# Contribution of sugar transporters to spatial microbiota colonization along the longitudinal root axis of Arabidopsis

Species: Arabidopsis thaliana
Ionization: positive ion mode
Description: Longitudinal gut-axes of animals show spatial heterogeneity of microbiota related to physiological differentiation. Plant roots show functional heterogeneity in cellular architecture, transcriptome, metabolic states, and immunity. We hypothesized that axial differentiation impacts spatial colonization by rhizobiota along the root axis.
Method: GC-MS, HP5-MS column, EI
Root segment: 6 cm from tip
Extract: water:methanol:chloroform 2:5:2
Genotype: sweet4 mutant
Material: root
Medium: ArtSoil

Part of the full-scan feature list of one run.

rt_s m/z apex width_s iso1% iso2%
885 102.0 1.4e4 2 - -
885 83.0 1.3e4 2 - -
885 145.1 1.3e4 2 - -
885 128.1 1.2e4 2 - -
885 142.0 1.1e4 2 - -
885 243.1 1.1e4 2 - -
885 115.0 1.1e4 2 - -
885 215.1 1.1e4 2 - -
885 366.2 1.0e4 2 41 11
885 135.0 9.8e3 2 18 7
885 245.1 9.6e3 2 - -
885 247.1 9.3e3 3 - -
885 132.0 8.6e3 3 - -
885 242.1 8.4e3 2 - -
885 265.1 8.2e3 2 27 20
885 270.1 7.7e3 2 - -
885 256.1 7.5e3 2 - -
885 235.1 6.8e3 2 - -
885 345.1 6.0e3 2 - -
885 82.0 5.9e3 3 - -
885 144.0 5.5e3 2 - -
885 259.1 5.3e3 2 - -
885 88.0 5.2e3 2 - -
885 141.0 4.4e3 2 - -
885 67.0 4.3e3 3 - -
885 248.1 4.3e3 2 - -
885 97.0 3.8e3 6 - -
885 168.0 3.8e3 2 - -
885 61.0 3.8e3 3 - -
885 286.1 3.0e3 2 - -
885 360.1 2.7e3 2 - -
885 180.0 2.7e3 2 - -
885 196.0 2.7e3 2 - -
885 335.1 2.6e3 2 - -
885 236.0 2.5e3 2 - -
885 254.1 2.4e3 2 - -
885 449.2 2.4e3 2 - -
885 306.1 2.3e4 2 - -
885 300.1 2.0e4 2 27 -
885 244.1 2.0e4 2 - -
885 374.2 1.8e4 2 38 -
885 278.1 1.8e4 2 - -
885 203.1 1.8e4 2 - -
885 246.1 1.7e4 2 - -
885 269.1 1.6e4 2 - -
885 376.2 1.5e4 2 - -
885 175.0 1.5e4 2 - -
885 172.1 1.4e4 2 - -
885 210.1 1.4e4 2 19 14
885 343.1 1.3e4 2 - -
885 186.1 1.3e4 2 - -
885 275.1 1.3e4 2 - -
885 202.1 1.2e4 2 - -
885 276.1 1.1e4 2 - -
885 116.0 1.1e4 2 - -
885 344.1 1.1e4 2 - -
885 466.3 9.9e3 2 42 20
885 333.1 9.3e3 2 - -
885 464.2 8.8e3 2 40 -
885 279.1 8.8e3 2 27 -
885 302.1 8.7e3 2 - -
885 331.1 7.5e3 2 - -
885 268.1 6.6e3 2 - -
885 358.2 6.3e3 2 - -
885 422.2 6.1e3 2 39 23
885 390.2 6.1e3 2 42 27
885 113.0 5.9e3 3 - -
885 99.0 5.8e3 3 - -
885 87.0 5.6e3 3 - -
885 330.1 5.3e3 2 - -
885 260.1 5.3e3 2 - -
885 304.1 5.2e3 2 - -
885 214.1 4.9e3 2 - -
885 334.1 4.9e3 2 - -
885 187.1 4.8e3 3 - -
885 170.0 4.8e3 2 - -
885 151.0 4.6e3 2 - -
885 200.0 4.5e3 2 - -
885 152.0 4.4e3 2 - -
885 209.0 4.4e3 2 - -
885 336.1 4.2e3 2 28 15
885 261.1 4.0e3 2 - -
885 303.1 4.0e3 2 - -
885 342.1 3.7e3 2 - -
885 316.1 3.5e3 2 - -
885 198.1 3.4e3 2 - -
885 346.1 3.3e3 2 - -
885 389.2 3.1e3 2 - -
885 359.1 3.0e3 2 - -
885 111.0 2.8e3 3 - -
885 434.2 2.7e3 2 - -
885 112.0 2.6e3 2 - -
885 332.1 1.3e4 2 - -
885 84.0 4.3e3 3 - -
885 448.2 4.2e3 2 - -
885 85.0 3.7e3 5 - -
887 227.1 4.4e3 2 - -
888 140.0 5.2e3 2 - -
888 230.1 2.3e4 2 - -
888 128.1 1.7e4 2 - -
888 200.1 1.0e4 2 - -
888 228.1 9.1e3 2 - -
888 86.0 7.3e3 2 - -
888 434.3 5.3e3 2 - -
888 214.1 4.6e3 2 - -
888 435.3 2.8e3 2 - -
888 258.1 2.6e3 4 - -
888 146.1 6.0e3 2 - -
888 329.2 4.4e3 2 - -
888 112.0 3.0e3 2 - -
888 330.2 2.8e3 2 - -
888 188.1 1.3e4 2 - -
888 428.2 4.4e3 2 - -
888 273.1 4.2e3 2 - -
889 518.3 7.1e3 2 49 -
889 403.2 3.8e3 2 - -
889 155.1 6.4e3 3 - -
889 303.1 4.9e3 2 - -
889 154.1 2.0e4 2 - -
889 254.1 6.7e3 2 - -
892 242.0 5.8e3 2 - -
892 389.1 4.4e3 2 42 14
892 316.1 4.0e3 2 - -
892 298.1 2.4e3 2 - -
892 299.2 1.3e4 2 29 11
892 132.0 7.7e3 2 - -
892 145.0 4.1e3 3 - -
894 210.1 3.3e3 2 - -
894 324.1 2.8e3 2 - -
894 228.1 2.5e3 2 - -
894 293.1 4.9e3 2 - -
894 118.0 4.4e3 3 - -
894 191.1 1.1e4 2 23 14
894 101.0 5.5e3 3 - -
894 231.1 5.3e3 2 - -
894 245.1 3.5e3 3 - -
894 175.0 3.4e3 2 - -
894 169.0 3.2e3 3 - -
894 89.0 1.4e4 2 12 -
894 277.1 1.1e4 2 - -
894 201.1 9.9e3 3 - -
894 230.1 8.5e3 2 - -
894 190.0 6.4e3 2 - -
894 143.0 5.9e3 5 - -
894 203.1 5.1e3 3 - -
894 177.0 4.8e3 2 - -
894 306.1 4.4e3 2 - -
894 172.0 3.9e3 3 - -
894 292.1 3.6e3 2 - -
894 186.0 3.4e3 2 - -
894 232.1 3.3e3 3 - -
894 246.1 2.9e3 2 - -
894 337.1 2.8e3 2 36 28
894 189.1 2.1e4 2 - -
894 233.1 1.4e4 2 - -
894 307.1 1.3e4 2 33 25
894 305.1 1.0e4 2 - -
894 291.1 9.9e3 2 - -
894 235.1 8.1e3 2 - -
894 163.0 5.5e3 2 - -
894 234.1 4.9e3 2 - -
894 214.1 4.2e3 2 - -
894 119.0 4.0e3 3 - -
894 274.1 3.9e3 2 - -
894 102.0 3.7e3 3 - -
894 376.2 3.5e3 2 38 18
894 247.1 3.3e3 2 - -
894 83.0 3.2e3 4 - -
894 244.0 2.8e3 3 - -
894 273.1 2.7e3 2 - -
894 216.1 2.4e3 3 - -
895 221.1 5.8e3 3 27 -
895 278.1 3.6e3 2 - -
895 173.0 3.0e3 3 - -
895 332.1 2.5e3 2 - -
895 302.1 2.4e3 3 - -
895 268.1 4.5e3 3 - -
895 202.1 1.0e4 2 - -
896 328.1 4.5e3 2 - -
897 382.1 2.9e3 2 34 26
897 280.1 1.3e4 2 31 14
897 100.0 1.1e4 3 - -
897 179.1 8.1e3 2 - -
897 354.1 4.0e3 2 - -
897 333.1 2.5e3 2 37 -
898 245.1 4.7e3 2 - -
898 390.1 2.7e3 2 37 19
898 299.2 3.3e3 2 - -
900 117.0 9.7e3 3 - -
900 244.1 1.3e4 2 - -
901 205.1 2.1e4 2 20 -
901 307.1 3.8e3 2 - -
901 229.0 2.5e3 2 - -
901 319.1 1.9e4 2 30 17
901 204.1 4.6e3 3 - -
901 268.2 2.4e3 2 - -
904 462.2 2.9e3 2 35 -
904 143.0 4.1e3 4 - -
904 319.1 4.7e3 2 30 16
904 231.0 2.5e3 3 - -
905 333.1 1.1e4 2 - -
905 160.0 4.6e3 2 - -
905 334.1 4.8e3 3 33 11
905 259.1 2.4e3 3 - -
905 205.1 9.9e3 5 - -
906 332.1 2.0e4 2 - -
906 232.1 3.6e3 3 - -
906 359.1 2.6e3 2 - -
907 204.1 8.1e3 3 - -
907 191.0 6.2e3 3 23 -
907 251.0 3.1e3 2 - -
908 265.0 6.2e3 2 - -
908 145.0 4.0e3 2 - -
908 248.9 3.5e3 1 29 -
908 533.1 3.0e3 2 - -
908 450.2 2.9e3 4 - -
908 403.0 2.8e3 2 30 17
908 505.2 1.8e4 2 35 15
908 295.1 1.3e4 2 28 21
908 327.0 1.1e4 2 30 24
908 267.0 1.1e4 2 29 20
908 461.0 1.0e4 2 48 -
908 325.0 9.1e3 2 31 -
908 401.0 8.9e3 2 36 -
908 399.0 7.5e3 2 37 -
908 475.0 7.4e3 2 47 -
908 279.0 4.0e3 2 - -
908 459.0 4.0e3 2 47 -
908 369.1 3.6e3 2 37 -
908 463.0 3.2e3 2 43 -
908 339.0 2.9e3 2 - -
908 193.0 2.7e3 2 - -
908 206.1 2.7e3 4 - -
908 385.0 2.5e3 2 - -
910 361.1 4.4e3 2 34 18
910 217.1 1.7e4 4 - -
912 319.1 3.6e3 2 31 17
914 331.1 3.6e3 4 - -
917 227.1 1.5e4 2 22 -
917 353.1 6.2e3 2 26 -
919 333.1 6.4e3 3 35 -
919 292.1 5.8e3 3 - -
919 319.1 5.7e3 3 - -
920 221.0 4.6e3 5 - -
920 305.1 5.8e3 3 - -
920 361.2 5.0e3 2 33 17
920 231.1 3.5e3 2 - -
920 169.0 2.6e3 2 - -
920 129.0 9.2e3 2 - -
920 189.0 8.6e3 2 - -
920 203.1 3.5e3 2 - -
920 243.1 3.2e3 2 - -
920 190.0 2.5e3 2 - -
923 201.0 4.1e3 3 - -
923 291.1 7.4e3 2 - -
923 247.1 4.0e3 2 29 26
923 157.1 5.6e3 2 - -
926 293.2 9.8e3 2 25 11
928 211.0 1.0e4 2 17 -
928 243.0 5.6e3 2 24 -
928 340.1 4.4e3 2 33 15
929 447.2 2.8e3 2 44 25
929 332.1 3.8e3 2 - -
929 190.1 3.1e3 2 - -
929 327.1 5.2e3 2 24 19
929 110.0 3.3e3 3 - -
930 174.0 3.7e3 2 - -
931 116.1 9.6e3 2 - -
931 161.1 4.5e3 3 - -
932 117.0 2.0e4 4 - -
932 156.1 2.6e3 2 - -
932 361.2 9.2e3 2 33 16
932 247.1 2.6e3 3 - -
932 128.0 2.6e3 3 - -
932 286.2 1.1e4 2 27 9
933 157.0 1.4e4 2 - -
933 277.1 2.0e4 2 32 18
933 204.1 1.9e4 2 - -
933 129.0 1.8e4 2 - -
933 133.0 1.7e4 3 - -
933 143.0 1.1e4 2 - -
933 291.1 7.6e3 2 - -
933 190.1 6.9e3 2 - -
933 220.1 5.0e3 2 - -
933 332.2 4.3e3 2 - -
933 230.1 4.1e3 5 - -
933 379.2 3.7e3 2 35 18
933 175.0 3.1e3 2 - -
933 406.2 3.1e3 2 - -
933 407.1 3.0e3 2 38 28
933 144.0 2.5e3 3 - -
933 163.0 2.5e3 3 - -
933 359.2 1.9e4 2 32 -
933 433.2 1.7e4 2 42 -
933 191.1 1.6e4 2 21 13
933 229.1 1.3e4 2 - -
933 435.2 1.3e4 2 42 -
933 331.2 1.1e4 2 - -
933 345.1 7.0e3 2 30 23
933 102.0 4.5e3 3 - -
933 423.2 4.1e3 2 36 26
933 231.0 3.7e3 3 - -
933 169.0 3.1e3 3 - -
933 405.1 2.7e3 2 - -
933 265.1 2.4e3 2 29 -
933 245.1 6.8e3 2 - -
933 158.0 3.2e3 2 - -
934 297.1 6.2e3 3 25 -
935 295.1 1.8e4 2 30 -
935 270.2 5.2e3 2 - -
935 355.1 4.2e3 2 - -
935 267.0 2.8e3 2 - -
935 341.0 2.7e3 2 33 -
935 207.0 1.4e4 4 - -
935 281.0 1.3e4 2 31 -
935 369.1 7.2e3 2 41 27
936 140.0 9.2e3 2 - -
936 246.1 3.2e3 2 - -
938 99.1 1.4e4 2 - -
938 72.1 2.3e4 2 - -
938 85.1 1.5e4 2 - -
938 70.1 1.3e4 2 - -
938 188.1 1.1e4 2 - -
938 107.1 8.3e3 2 - -
938 125.1 6.9e3 2 - -
938 68.1 6.8e3 2 - -
938 86.0 6.6e3 2 - -
938 87.0 6.5e3 2 - -
938 82.1 6.4e3 2 - -
938 123.1 6.0e3 2 - -
938 91.0 5.8e3 2 - -
938 139.1 4.6e3 2 - -
938 88.0 3.9e3 2 - -
938 90.0 3.2e3 2 - -
938 158.0 2.7e3 2 - -
938 167.1 2.7e3 2 - -
938 200.1 2.5e3 2 - -
938 229.1 2.4e4 2 - -
938 171.1 2.3e4 2 - -
938 111.1 2.1e4 2 - -
938 257.2 2.0e4 2 30 18
938 61.0 2.0e4 2 9 7
938 271.2 2.0e4 2 29 12
938 84.1 2.0e4 2 - -
938 71.1 2.0e4 2 - -
938 105.0 1.9e4 2 - -
938 89.0 1.8e4 2 - -
938 299.2 1.6e4 2 25 9
938 109.1 1.6e4 2 - -
938 99.0 1.5e4 2 - -
938 227.1 1.4e4 2 23 -
938 112.1 1.3e4 2 - -
938 173.1 1.2e4 2 - -
938 215.1 1.2e4 2 - -
938 157.0 1.1e4 2 - -
938 101.0 1.1e4 2 - -
938 241.1 1.1e4 2 27 -
938 213.1 1.0e4 2 22 -
938 135.1 1.0e4 2 15 27
938 93.1 9.9e3 2 - -
938 283.2 9.3e3 2 23 -
938 199.1 9.0e3 2 - -
938 121.1 8.2e3 2 17 -
938 96.1 8.1e3 2 - -
938 195.1 7.9e3 2 - -
938 115.0 7.7e3 2 - -
938 174.0 7.6e3 2 - -
938 327.3 7.4e3 2 - -
938 230.1 7.1e3 2 - -
938 126.0 7.0e3 3 - -
938 154.1 6.8e3 2 - -
938 255.1 6.4e3 2 30 -
938 216.1 5.9e3 2 - -
938 172.0 5.4e3 2 - -
938 155.0 5.2e3 2 - -
938 113.0 5.1e3 2 - -
938 311.2 4.9e3 2 - -
938 182.1 4.6e3 2 - -
938 153.1 4.3e3 2 - -
938 110.0 4.2e3 2 - -
938 163.1 4.0e3 2 - -
938 141.0 3.8e3 2 - -
938 162.0 3.7e3 2 - -
938 209.1 3.5e3 2 - -
938 168.1 3.3e3 2 - -
938 175.0 3.3e3 2 - -
938 196.1 3.0e3 1 - -
938 170.1 2.8e3 2 - -
938 181.0 2.8e3 2 - -
938 297.2 2.5e3 2 - -
938 204.1 1.7e4 2 - -
938 169.0 1.1e4 2 - -
938 191.1 9.6e3 2 - -
938 189.0 8.3e3 2 - -
938 331.1 5.0e3 3 - -
938 231.1 6.2e3 2 - -
938 80.0 3.2e3 3 - -
938 332.1 2.9e3 2 - -
942 117.0 2.0e4 2 - -
942 238.2 8.7e3 1 22 9
